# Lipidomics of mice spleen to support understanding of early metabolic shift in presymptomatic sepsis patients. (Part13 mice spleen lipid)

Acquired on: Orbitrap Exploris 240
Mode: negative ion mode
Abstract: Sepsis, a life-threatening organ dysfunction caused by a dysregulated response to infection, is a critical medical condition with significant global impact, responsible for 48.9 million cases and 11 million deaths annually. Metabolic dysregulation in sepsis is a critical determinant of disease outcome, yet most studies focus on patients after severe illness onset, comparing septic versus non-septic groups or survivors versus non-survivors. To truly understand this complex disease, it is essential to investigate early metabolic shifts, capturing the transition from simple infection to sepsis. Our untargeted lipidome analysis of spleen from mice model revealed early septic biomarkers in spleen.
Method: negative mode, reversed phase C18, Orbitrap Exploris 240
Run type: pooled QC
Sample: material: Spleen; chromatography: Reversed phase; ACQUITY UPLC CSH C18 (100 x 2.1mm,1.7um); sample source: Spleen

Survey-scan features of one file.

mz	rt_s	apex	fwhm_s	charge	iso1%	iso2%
373.045	207	1.6e6	3	1	27	-
759.004	207	1.1e6	5	1	59	-
807.154	207	1.0e6	3	-	-	-
670.116	207	8.3e5	5	-	-	-
1249.228	207	7.7e5	4	1	86	-
762.001	207	7.3e5	4	-	-	-
701.027	207	7.1e5	5	1	63	75
1274.197	207	6.8e5	5	1	104	-
203.074	207	6.6e5	4	-	-	-
519.103	207	6.0e5	3	-	-	-
683.134	207	5.5e5	5	-	-	-
1247.228	207	5.3e5	3	1	101	-
696.148	207	5.3e5	4	-	-	-
540.093	207	4.9e5	4	-	-	-
770.031	207	4.6e5	5	-	-	-
699.107	207	4.4e5	6	-	-	-
201.071	207	4.4e5	4	-	-	-
763.149	207	4.0e5	3	-	-	-
1189.245	207	3.7e5	3	-	-	-
1231.260	207	3.4e5	3	1	106	105
447.063	207	3.3e5	4	-	-	-
589.070	208	2.9e6	3	1	48	36
743.139	208	2.4e6	3	1	67	62
639.128	208	2.4e6	3	1	57	-
1223.272	208	2.3e6	3	1	89	92
595.098	208	2.2e6	4	1	50	32
1207.259	208	2.0e6	3	1	74	51
641.102	208	1.7e6	4	1	58	50
1206.262	208	1.6e6	4	-	-	-
203.087	208	1.4e6	4	-	-	-
1205.260	208	1.3e6	3	-	-	-
449.043	208	1.2e6	3	1	32	23
539.093	208	7.5e5	3	-	-	-
491.090	208	6.7e5	3	-	-	-
761.149	208	6.3e5	3	-	-	-
1026.162	208	5.8e5	3	-	-	-
771.113	208	5.8e5	4	1	36	-
1025.160	208	5.3e5	3	-	-	-
795.088	208	5.1e5	5	-	-	-
809.154	208	4.4e5	3	-	-	-
684.136	208	3.9e5	7	-	-	-
495.049	208	3.5e5	4	-	-	-
709.099	208	3.4e5	4	-	-	-
652.040	208	3.4e5	3	-	-	-
740.079	208	3.2e5	5	-	-	-
631.078	208	3.0e5	5	-	-	-
825.041	208	2.9e5	5	-	-	-
227.493	208	2.9e5	6	-	-	-
796.088	208	4.4e5	4	1	50	-
651.040	208	4.3e5	3	-	-	-
694.054	208	3.6e5	5	-	-	-
798.006	208	3.4e5	5	-	-	-
751.022	209	6.9e5	6	1	40	-
579.070	210	4.9e5	3	-	-	-
669.119	210	4.0e5	3	-	-	-
804.014	210	3.3e5	3	-	-	-
580.071	210	3.2e5	3	-	-	-
1336.153	211	4.8e5	4	1	108	-
1283.242	211	3.3e5	3	1	121	-
759.987	212	2.5e6	3	1	70	78
734.097	212	1.0e6	4	1	55	51
799.960	212	9.3e5	3	1	48	20
770.017	212	9.0e5	3	1	65	52
713.068	212	5.0e5	4	-	-	-
759.076	212	4.7e5	3	1	74	77
1396.118	212	4.4e5	3	1	112	-
1343.208	212	4.4e5	3	1	127	-
795.964	212	1.8e6	4	1	67	110
731.062	212	7.9e5	5	1	71	-
891.079	213	5.4e5	5	1	63	63
910.003	213	4.3e5	5	1	81	103
489.111	214	1.1e6	3	1	44	28
704.029	214	2.9e5	3	1	54	-
700.002	214	2.1e6	4	1	52	73
710.031	214	7.2e5	4	1	53	49
695.129	214	6.1e5	4	1	50	39
714.055	214	5.8e5	3	1	71	80
653.081	214	5.1e5	4	1	60	47
681.942	214	4.8e5	4	1	45	46
822.117	214	3.9e5	6	1	83	47
706.025	214	3.2e5	4	1	34	27
803.105	214	3.0e5	5	1	80	64
689.974	215	1.9e6	4	1	57	106
744.047	215	1.1e6	4	1	64	58
734.019	215	8.5e5	9	-	-	-
736.018	215	7.9e5	7	1	54	-
727.121	215	7.9e5	4	-	-	-
693.969	215	7.4e5	4	1	41	24
210.950	215	4.5e5	13	-	-	-
935.106	215	4.2e5	6	1	79	66
256.955	215	4.1e5	13	-	-	-
679.945	215	3.1e5	4	1	48	-
773.107	215	4.6e5	4	1	66	52
640.036	217	1.5e6	4	1	48	54
650.065	217	4.5e5	4	1	46	32
593.117	217	4.0e5	4	1	48	31
206.973	217	1.5e6	13	-	-	-
630.007	217	1.4e6	6	1	50	90
634.002	217	4.3e5	6	1	36	15
785.089	219	8.5e5	5	-	-	-
